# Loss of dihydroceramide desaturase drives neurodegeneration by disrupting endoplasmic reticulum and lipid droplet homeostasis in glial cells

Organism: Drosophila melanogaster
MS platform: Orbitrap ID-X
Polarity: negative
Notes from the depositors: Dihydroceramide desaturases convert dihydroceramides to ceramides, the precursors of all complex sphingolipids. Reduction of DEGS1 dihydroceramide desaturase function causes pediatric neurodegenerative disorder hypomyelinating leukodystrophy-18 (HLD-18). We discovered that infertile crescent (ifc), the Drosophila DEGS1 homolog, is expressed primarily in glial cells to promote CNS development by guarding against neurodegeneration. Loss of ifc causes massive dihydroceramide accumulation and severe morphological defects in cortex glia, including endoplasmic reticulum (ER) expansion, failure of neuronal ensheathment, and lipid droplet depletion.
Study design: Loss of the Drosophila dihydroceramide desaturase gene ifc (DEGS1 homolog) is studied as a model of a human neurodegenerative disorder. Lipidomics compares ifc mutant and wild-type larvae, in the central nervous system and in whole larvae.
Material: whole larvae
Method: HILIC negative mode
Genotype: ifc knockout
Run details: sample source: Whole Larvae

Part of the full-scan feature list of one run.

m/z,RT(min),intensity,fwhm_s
202.072,0.12,1.4e4,3
146.926,0.15,6.7e4,2
99.926,0.15,3.9e4,2
117.929,0.15,3.5e4,2
134.895,0.15,3.4e4,2
148.924,0.15,2.9e4,2
114.934,0.15,1.4e4,3
96.970,0.16,7.1e4,6
119.025,0.16,3.6e4,2
130.087,0.16,3.6e4,2
130.931,0.16,3.5e4,5
121.041,0.16,2.8e4,2
78.959,0.16,2.5e4,3
91.022,0.17,1.6e5,36
76.970,0.17,8.4e4,5
95.980,0.17,4.9e4,4
90.010,0.17,3.6e4,3
137.940,0.18,9.2e4,7
114.056,0.18,3.8e4,3
143.108,0.19,8.8e4,5
129.092,0.19,3.2e4,27
139.938,0.19,1.3e4,39
130.087,0.20,4.0e4,5
119.025,0.21,3.9e4,4
141.021,0.22,4.7e4,13
121.041,0.22,3.5e4,12
107.025,0.22,2.9e4,8
89.024,0.22,2.2e4,5
92.026,0.23,5.2e4,9
74.025,0.23,2.2e4,5
98.025,0.25,2.8e4,9
109.942,0.25,2.5e4,7
157.052,0.25,2.3e4,13
88.004,0.25,2.0e4,34
113.036,0.26,2.7e4,16
112.052,0.27,4.9e4,9
89.024,0.27,2.4e4,4
143.108,0.28,8.5e4,9
159.031,0.28,2.2e4,16
154.947,0.29,2.0e4,37
110.940,0.30,5.2e4,27
119.025,0.30,3.9e4,9
128.035,0.31,1.2e5,11
82.030,0.31,1.7e4,13
98.025,0.32,2.9e4,3
74.025,0.32,2.7e4,4
109.942,0.32,2.4e4,12
134.047,0.32,2.2e4,27
137.941,0.35,8.3e4,7
130.087,0.35,4.1e4,4
98.025,0.35,2.7e4,4
128.035,0.40,1.2e5,6
112.052,0.40,5.0e4,8
130.041,0.40,2.0e4,31
116.929,0.43,7.6e4,4
143.108,0.44,8.3e4,6
112.052,0.44,5.2e4,3
74.025,0.45,2.5e4,7
119.025,0.47,4.0e4,13
98.025,0.47,3.1e4,6
143.108,0.49,8.7e4,3
74.025,0.50,2.6e4,8
258.921,0.50,1.4e4,34
112.052,0.51,5.5e4,5
130.931,0.51,2.6e4,7
95.980,0.52,4.0e4,10
89.024,0.52,3.4e4,11
128.035,0.53,1.3e5,14
143.108,0.53,9.7e4,4
97.041,0.53,7.6e4,41
115.076,0.53,5.1e4,36
141.021,0.53,4.7e4,12
119.025,0.53,4.0e4,3
121.041,0.53,3.7e4,6
172.958,0.53,2.4e4,37
141.030,0.53,1.5e4,38
137.941,0.55,7.3e4,4
89.024,0.55,3.0e4,5
119.025,0.62,3.9e4,5
130.087,0.64,4.4e4,9
119.025,0.64,4.0e4,3
141.021,0.65,4.2e4,2
89.024,0.65,3.0e4,3
93.001,0.65,2.5e4,16
116.929,0.68,8.2e4,3
103.040,0.69,4.5e4,6
95.980,0.71,4.4e4,3
130.041,0.71,2.0e4,5
96.960,0.71,1.3e4,26
90.010,0.72,4.1e4,33
135.945,0.73,1.8e5,3
194.906,0.73,6.5e4,35
89.024,0.73,3.5e4,3
128.035,0.74,1.5e5,4
166.054,0.74,1.0e5,40
92.025,0.74,5.6e4,27
110.940,0.74,5.5e4,16
141.021,0.74,5.4e4,5
159.031,0.74,2.5e4,23
118.041,0.74,1.3e4,39
88.040,0.75,1.2e5,46
91.030,0.75,1.0e5,40
119.025,0.75,4.9e4,9
114.936,0.75,3.8e4,41
138.031,0.75,3.3e4,40
135.945,0.76,1.9e5,2
553.342,0.76,8.1e4,5
103.040,0.76,5.3e4,6
566.349,0.76,5.1e4,6
579.357,0.76,3.2e4,4
155.002,0.76,3.2e4,29
671.448,0.76,3.1e4,4
684.456,0.76,2.3e4,4
111.020,0.76,2.3e4,39
697.465,0.76,2.1e4,6
135.045,0.76,2.1e4,32
153.023,0.76,1.8e4,38
130.087,0.76,6.0e4,6
74.025,0.76,4.8e4,12
98.025,0.76,3.5e4,9
134.895,0.76,1.5e4,5
369.234,0.76,1.3e4,3
103.040,0.77,6.7e4,7
133.041,0.77,1.3e4,38
293.180,0.78,4.6e4,2
691.456,0.78,3.7e4,2
173.488,0.78,2.7e4,2
362.236,0.78,1.6e4,2
584.370,0.78,1.5e4,2
719.486,0.79,2.0e5,3
265.148,0.79,1.9e5,4
135.945,0.79,1.9e5,19
743.489,0.79,1.5e5,4
717.472,0.79,1.5e5,6
747.517,0.79,9.3e4,3
784.513,0.79,9.2e4,1
297.153,0.79,8.6e4,4
527.306,0.79,7.9e4,5
555.336,0.79,6.9e4,4
771.518,0.79,6.5e4,3
611.398,0.79,5.4e4,4
448.744,0.79,5.1e4,5
808.507,0.79,5.0e4,1
769.503,0.79,4.7e4,4
202.070,0.79,3.4e4,3
112.986,0.79,3.0e4,37
307.195,0.79,3.0e4,4
248.582,0.79,2.8e4,3
609.384,0.79,2.8e4,4
108.020,0.79,2.7e4,40
461.751,0.79,2.6e4,4
421.227,0.79,1.9e4,3
685.460,0.79,1.8e4,4
143.035,0.79,1.7e4,22
169.098,0.79,1.7e4,23
897.489,0.79,1.5e4,1
653.303,0.79,1.5e4,2
587.369,0.79,1.5e4,1
328.195,0.79,1.3e4,2
144.111,0.79,1.3e4,8
463.265,0.79,1.3e4,3
337.205,0.79,1.3e4,2
353.199,0.79,1.3e4,2
327.290,0.79,1.3e5,4
473.283,0.79,7.9e4,4
115.076,0.79,6.4e4,7
355.321,0.79,4.4e4,3
374.270,0.79,4.0e4,4
130.931,0.79,3.5e4,16
330.211,0.79,2.5e4,3
741.471,0.79,2.5e4,3
132.020,0.79,2.1e4,39
112.004,0.79,1.5e4,39
142.041,0.79,1.5e4,6
129.031,0.79,1.5e4,39
435.234,0.80,1.4e5,6
747.521,0.80,8.6e4,2
773.536,0.80,6.3e4,3
691.457,0.80,4.4e4,2
279.164,0.80,4.0e4,3
390.265,0.80,3.8e4,3
148.040,0.80,2.2e4,7
328.249,0.80,2.0e4,2
285.244,0.80,1.7e4,2
179.054,0.80,1.6e4,6
137.036,0.80,1.5e4,2
871.475,0.80,1.3e4,4
239.068,0.81,8.3e4,4
744.492,0.81,6.2e4,4
461.250,0.81,4.4e4,5
88.004,0.81,2.9e4,7
82.030,0.81,2.3e4,27
861.546,0.82,1.8e5,3
830.494,0.82,4.0e4,2
358.242,0.82,2.7e4,3
92.615,0.82,2.3e4,2
356.226,0.82,2.3e4,3
858.524,0.82,1.5e5,6
408.275,0.82,1.1e5,7
785.519,0.82,1.1e5,6
719.489,0.82,1.0e5,7
771.521,0.82,6.1e4,2
244.138,0.82,5.6e4,3
221.155,0.83,2.1e5,4
832.509,0.83,1.9e5,5
239.129,0.83,1.8e5,4
229.206,0.83,1.7e5,6
202.064,0.83,1.6e5,6
861.551,0.83,1.3e5,6
411.295,0.83,1.2e5,6
745.506,0.83,1.2e5,4
248.080,0.83,1.2e5,5
285.271,0.83,7.6e4,7
240.205,0.83,6.8e4,4
309.280,0.83,5.8e4,6
106.041,0.83,3.9e4,15
195.139,0.84,1.5e5,3
299.259,0.84,1.1e5,5
829.490,0.84,9.4e4,6
112.052,0.84,9.2e4,36
732.483,0.84,7.1e4,3
220.147,0.84,7.0e4,2
95.980,0.84,5.9e4,8
171.613,0.84,1.2e5,3
209.095,0.84,7.9e4,7
107.025,0.84,5.9e4,16
784.516,0.85,2.0e5,6
200.057,0.85,1.9e5,2
267.233,0.85,1.8e5,6
271.228,0.85,1.7e5,7
251.202,0.85,1.6e5,4
297.280,0.85,1.4e5,5
685.465,0.85,1.4e5,4
337.311,0.85,1.3e5,6
201.991,0.85,1.2e5,5
788.539,0.85,1.0e5,4
312.299,0.85,1.0e5,3
412.307,0.85,7.2e4,4
369.247,0.85,5.6e4,5
70.312,0.85,3.5e4,3
187.134,0.86,1.3e5,3
370.260,0.86,1.2e5,3
205.649,0.86,1.1e5,6
455.411,0.86,7.4e4,4
201.071,0.87,1.8e5,4
836.540,0.87,6.3e4,4
85.557,0.87,5.8e4,5
85.558,0.87,4.2e4,3
368.244,0.87,1.6e5,6
269.212,0.87,1.5e5,5
364.251,0.87,1.2e5,6
202.093,0.87,1.1e5,5
567.288,0.87,9.4e4,2
298.239,0.87,9.4e4,6
226.218,0.87,9.2e4,4
155.108,0.87,7.1e4,2
295.215,0.87,7.0e4,3
725.498,0.87,6.6e4,3
198.114,0.87,6.3e4,5
393.263,0.87,5.3e4,4
142.051,0.87,5.0e4,6
184.626,0.88,1.6e5,6
255.225,0.88,1.5e5,3
202.100,0.88,1.5e5,3
297.231,0.88,1.4e5,5
243.197,0.88,1.2e5,4
334.213,0.88,1.1e5,3
156.067,0.88,1.1e5,4
195.176,0.88,9.7e4,3
237.223,0.88,7.5e4,4
186.041,0.89,1.8e5,5
697.466,0.89,1.8e5,3
202.090,0.89,1.4e5,4
137.941,0.89,9.2e4,9
699.481,0.89,8.5e4,3
683.450,0.89,8.3e4,5
102.056,0.89,7.8e4,6
183.139,0.89,6.1e4,4
202.056,0.89,1.9e5,6
202.062,0.89,1.8e5,6
171.614,0.89,1.5e5,3
181.160,0.89,1.4e5,5
163.077,0.89,1.2e5,7
254.104,0.89,9.8e4,3
114.056,0.89,7.9e4,43
242.104,0.89,7.9e4,5
669.434,0.89,7.8e4,3
184.098,0.89,3.6e4,5
202.059,0.90,1.6e5,8
141.092,0.90,1.3e5,3
657.435,0.90,9.8e4,3
358.249,0.90,9.2e4,5
213.150,0.90,9.1e4,9
270.208,0.90,8.9e4,3
112.986,0.90,7.9e4,4
182.046,0.90,7.1e4,5
229.145,0.90,4.0e4,9
344.235,0.91,1.3e5,3
169.124,0.91,7.3e4,6
779.474,0.91,7.1e4,2
259.192,0.92,1.3e5,5
162.595,0.92,1.0e5,3
215.165,0.92,8.4e4,9
186.114,0.92,6.5e4,3
312.182,0.92,5.2e4,4
599.312,0.92,4.8e4,4
329.233,0.92,4.3e4,3
201.114,0.92,3.7e4,7
116.025,0.92,7.3e4,2
496.269,0.92,3.2e4,4
144.111,0.93,7.7e4,8
110.940,0.93,4.2e4,11
116.072,0.93,3.4e4,5
242.221,0.93,3.2e4,2
524.300,0.93,2.7e4,3
522.285,0.94,2.1e5,4
326.197,0.94,1.3e5,4
130.041,0.94,2.3e4,8
571.290,0.94,1.6e5,3
95.980,0.94,6.1e4,19
494.253,0.94,5.9e4,3
225.180,0.94,5.2e4,3
197.107,0.94,4.4e4,5
96.978,0.94,3.6e4,2
114.020,0.94,3.3e4,3
107.025,0.94,3.2e4,3
124.040,0.94,2.5e4,8
93.010,0.95,2.1e5,6
214.109,0.95,1.7e5,5
242.176,0.95,1.1e5,5
688.492,0.95,1.0e5,2
257.176,0.95,9.6e4,7
231.160,0.95,9.5e4,4
227.197,0.95,7.8e4,5
229.156,0.95,7.0e4,5
141.021,0.95,5.8e4,4
171.012,0.95,5.6e4,5
128.084,0.95,3.7e4,3
739.511,0.95,3.2e4,4
145.087,0.96,4.6e4,6
543.260,0.96,3.3e4,5
155.071,0.96,1.9e4,7
522.286,0.97,5.6e4,3
183.103,0.97,3.3e4,6
174.060,0.97,3.2e4,4
143.035,0.97,2.3e4,8
171.103,0.97,1.2e5,8
174.086,0.97,2.9e4,5
228.161,0.97,1.9e4,4
159.031,0.97,1.5e4,4
742.541,0.98,1.6e5,6
740.524,0.98,1.3e5,7
738.510,0.98,9.3e4,6
172.098,0.98,8.5e4,5
202.108,0.98,6.2e4,6
244.119,0.98,2.8e4,4
301.202,0.98,2.3e4,2
401.240,0.98,2.0e4,6
206.082,0.98,1.6e4,4
228.124,0.98,1.3e4,4
716.526,0.99,1.6e5,5
99.020,0.99,8.9e4,24
741.528,0.99,7.0e4,3
173.082,0.99,4.8e4,6
125.036,0.99,2.0e4,10
132.020,0.99,1.9e4,3
267.081,0.99,1.9e4,3
132.069,0.99,1.4e4,3
167.108,0.99,1.3e4,3
157.087,0.99,1.0e5,6
185.118,0.99,6.7e4,6
127.076,0.99,4.0e4,4
710.477,0.99,2.9e4,3
165.056,0.99,2.7e4,4
632.429,0.99,2.6e4,5
298.141,0.99,2.0e4,6
552.400,0.99,1.5e4,6
349.178,0.99,1.5e4,4
716.522,1.00,1.7e5,6
135.045,1.00,1.3e5,5
166.054,1.00,1.0e5,17
661.466,1.00,5.9e4,3
552.429,1.00,5.2e4,3
230.140,1.00,4.8e4,3
196.099,1.00,4.5e4,6
541.411,1.00,3.7e4,4
570.444,1.00,3.7e4,2
551.416,1.00,3.4e4,2
118.051,1.00,3.3e4,13
555.427,1.00,3.0e4,5
501.417,1.00,2.5e4,4
370.223,1.00,2.3e4,4
534.418,1.00,2.3e4,4
510.490,1.00,2.2e4,6
255.160,1.00,2.2e4,6
161.082,1.00,2.0e4,5
316.204,1.00,1.9e4,5
206.013,1.00,1.8e4,4
127.051,1.00,1.5e4,4
91.022,1.01,1.9e5,8
